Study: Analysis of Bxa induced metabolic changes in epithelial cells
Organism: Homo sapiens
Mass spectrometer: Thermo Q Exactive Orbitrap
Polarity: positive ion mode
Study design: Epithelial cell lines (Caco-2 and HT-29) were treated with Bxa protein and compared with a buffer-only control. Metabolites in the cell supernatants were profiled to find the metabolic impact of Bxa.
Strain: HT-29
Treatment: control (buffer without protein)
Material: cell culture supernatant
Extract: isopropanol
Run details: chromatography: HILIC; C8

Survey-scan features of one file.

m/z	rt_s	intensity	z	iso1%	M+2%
234.041	263	4.4e4	-	-	-
194.070	263	3.7e4	-	-	-
367.548	263	2.9e4	-	-	-
288.281	263	2.8e4	-	-	-
158.027	264	9.4e4	-	-	-
341.046	264	3.8e4	-	-	-
243.098	264	2.9e4	-	-	-
323.095	264	1.9e4	-	-	-
181.038	265	1.2e5	-	-	-
230.047	265	7.3e4	-	-	-
196.067	265	3.2e4	-	-	-
311.549	265	3.2e4	-	-	-
313.546	266	2.2e4	-	-	-
310.118	266	1.9e4	-	-	-
309.110	266	3.4e4	1	19	-
323.117	266	3.0e4	-	-	-
288.299	266	2.4e4	-	-	-
309.112	267	6.2e4	-	-	-
312.547	267	3.0e4	-	-	-
309.105	267	2.8e4	1	23	-
309.149	267	2.1e4	-	-	-
309.115	267	1.1e5	-	-	-
322.122	267	3.8e4	-	-	-
658.511	268	4.5e4	-	-	-
310.140	268	2.1e4	-	-	-
331.109	269	1.9e5	1	13	5
615.231	269	8.4e4	1	30	-
617.247	269	6.7e4	1	33	-
399.023	269	4.4e4	-	-	-
288.280	269	3.7e4	-	-	-
376.110	269	3.0e4	-	-	-
404.141	269	2.9e4	-	-	-
91.055	269	1.9e4	-	-	-
230.141	269	1.0e5	1	10	-
174.058	269	7.0e4	-	-	-
263.121	269	6.5e4	1	18	8
77.281	269	4.7e4	-	-	-
77.282	269	4.3e4	-	-	-
203.053	269	4.3e4	-	-	-
128.053	269	3.5e4	-	-	-
275.139	269	2.7e4	-	-	-
173.454	269	2.1e4	-	-	-
659.514	269	1.9e4	-	-	-
361.080	270	1.3e5	-	-	-
177.102	270	1.0e5	-	-	-
652.516	270	2.8e4	1	55	-
360.086	271	7.4e4	-	-	-
510.137	271	2.9e4	1	31	-
362.083	271	2.8e4	-	-	-
321.091	271	1.9e4	-	-	-
232.153	271	5.8e4	-	-	-
173.453	271	2.0e4	-	-	-
337.052	271	5.1e4	-	-	-
158.027	272	1.1e5	-	-	-
325.113	272	6.1e4	-	-	-
326.105	272	4.5e4	-	-	-
370.180	272	1.9e4	-	-	-
309.138	272	1.6e5	-	-	-
178.086	272	1.4e5	-	-	-
279.116	272	6.8e4	1	17	-
288.299	272	4.7e4	-	-	-
325.141	272	4.0e4	-	-	-
235.108	272	2.1e4	-	-	-
246.160	272	2.0e4	-	-	-
196.170	272	1.4e5	-	-	-
233.092	272	6.7e4	-	-	-
130.159	273	1.0e5	-	-	-
550.629	273	4.3e4	1	37	-
288.280	273	4.5e4	-	-	-
158.027	274	1.1e5	-	-	-
325.113	274	6.3e4	-	-	-
341.117	274	3.2e4	-	-	-
323.117	274	3.1e4	-	-	-
158.027	275	1.2e5	-	-	-
130.159	275	1.1e5	-	-	-
309.138	275	9.3e4	-	-	-
182.081	275	4.5e4	-	-	-
325.113	276	3.8e4	-	-	-
316.310	276	2.1e4	-	-	-
420.348	277	4.0e4	1	33	-
702.537	277	2.9e4	-	-	-
310.550	277	1.9e4	-	-	-
158.027	277	1.2e5	-	-	-
174.055	278	1.1e5	1	11	-
316.332	278	2.6e4	-	-	-
309.117	279	3.6e4	-	-	-
396.196	279	2.8e4	-	-	-
137.046	279	1.9e4	-	-	-
198.185	279	1.9e5	-	-	-
392.316	279	9.5e4	1	29	-
334.311	279	1.9e4	-	-	-
288.282	280	4.0e4	-	-	-
378.149	280	3.4e4	-	-	-
314.306	280	3.6e4	-	-	-
344.316	280	3.4e4	-	-	-
332.307	280	2.2e4	-	-	-
239.149	281	1.6e5	-	-	-
288.297	281	5.0e4	-	-	-
289.289	281	4.2e4	-	-	-
196.067	281	3.0e4	-	-	-
